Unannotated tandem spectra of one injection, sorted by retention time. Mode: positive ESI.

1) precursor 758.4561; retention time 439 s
	184.0731 | 100
	86.0964 | 38
	575.3906 | 14
	124.9995 | 6
	146.9809 | 6

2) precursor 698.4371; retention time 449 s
	184.0731 | 100
	86.0964 | 34
	515.3692 | 16
	146.9814 | 12
	124.9995 | 6
	639.3640 | 6
	60.0812 | 4

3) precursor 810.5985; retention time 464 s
	184.0732 | 100
	146.9816 | 58
	86.0964 | 40
	95.0857 | 5
	185.0770 | 4
	627.5406 | 4
	60.0813 | 3
	71.0859 | 3

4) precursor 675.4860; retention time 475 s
	319.1936 | 100
	337.2047 | 74
	339.2203 | 70
	321.2095 | 38
	184.0728 | 27
	395.2478 | 19
	338.2076 | 8
	443.9784 | 6
	87.8773 | 6
	240.7688 | 5
	360.2244 | 5
	70.8910 | 5
	224.8670 | 4
	58.0824 | 4

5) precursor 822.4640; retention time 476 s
	184.0730 | 100
	86.0964 | 26
	327.2258 | 20
	185.0757 | 6
	124.9996 | 6
	146.9816 | 5

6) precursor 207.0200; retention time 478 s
	115.9639 | 100
	133.9744 | 26
	184.0013 | 11
	165.9905 | 6
	156.9908 | 4
	116.9722 | 4

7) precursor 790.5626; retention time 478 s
	184.0731 | 100
	185.0768 | 13
	86.0963 | 11
	124.9994 | 7

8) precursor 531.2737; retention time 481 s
	119.0853 | 100
	264.2678 | 77
	265.2712 | 18
	133.0648 | 10
	363.2008 | 3

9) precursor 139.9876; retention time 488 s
	116.9717 | 100
	57.9352 | 17
	98.9611 | 9
	74.0966 | 6
	139.9876 | 5

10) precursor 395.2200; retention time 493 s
	331.1770 | 100
	174.9897 | 68
	189.0052 | 63
	173.0105 | 59
	313.1663 | 46
	349.1878 | 41
	158.9948 | 37
	177.0055 | 29
	116.9717 | 28
	187.0260 | 22
	145.0156 | 21
	170.9945 | 20
	185.0105 | 20
	203.0211 | 19

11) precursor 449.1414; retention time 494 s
	90.9765 | 100
	184.0727 | 13
	301.2104 | 12
	421.1429 | 4
	317.1498 | 4
	322.6772 | 3
	191.1190 | 3
	91.9096 | 3
	312.2576 | 3

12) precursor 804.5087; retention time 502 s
	184.0731 | 100
	86.0964 | 59
	146.9816 | 36
	621.4504 | 13
	67.0545 | 5
	57.0703 | 4
	125.0000 | 3

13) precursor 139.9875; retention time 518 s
	116.9717 | 100
	57.9352 | 18
	98.9611 | 10
	74.0965 | 6
	139.9876 | 5

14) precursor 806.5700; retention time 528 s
	184.0730 | 100
	146.9816 | 25
	86.0964 | 19
	185.0773 | 5
	801.2227 | 5
	294.2218 | 4
	429.1806 | 4
	81.0698 | 4
	314.1189 | 4
	90.0742 | 4
	94.1079 | 4
	95.0853 | 3

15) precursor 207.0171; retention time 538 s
	115.9638 | 100
	133.9743 | 23
	184.0011 | 12
	165.9904 | 7
	165.1131 | 5
	116.9712 | 5
	156.9906 | 4

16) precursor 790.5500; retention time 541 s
	184.0730 | 100
	185.0766 | 16
	86.0964 | 11
	124.9995 | 4

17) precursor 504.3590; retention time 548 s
	347.1766 | 100
	291.1134 | 52
	403.2381 | 37
	235.0518 | 32
	459.2997 | 9
	348.1804 | 7
	57.0703 | 6
	167.9634 | 4
	88.0444 | 4

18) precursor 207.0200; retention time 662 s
	115.9639 | 100
	133.9743 | 23
	184.0011 | 12
	165.9907 | 7
	116.9715 | 5
	165.1137 | 5

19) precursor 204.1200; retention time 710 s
	113.9635 | 100
	131.9740 | 38
	112.9666 | 31
	154.9900 | 8
	130.9771 | 8
	72.9373 | 5
	163.0974 | 5
	122.0712 | 5
	187.0987 | 4
	71.9405 | 3

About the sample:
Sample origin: Mus musculus
MS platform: Q Exactive
Preparation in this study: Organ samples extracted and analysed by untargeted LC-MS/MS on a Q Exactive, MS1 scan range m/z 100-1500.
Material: heart
Sex: female
Title: ABX 3D Mouse Plates 22-28
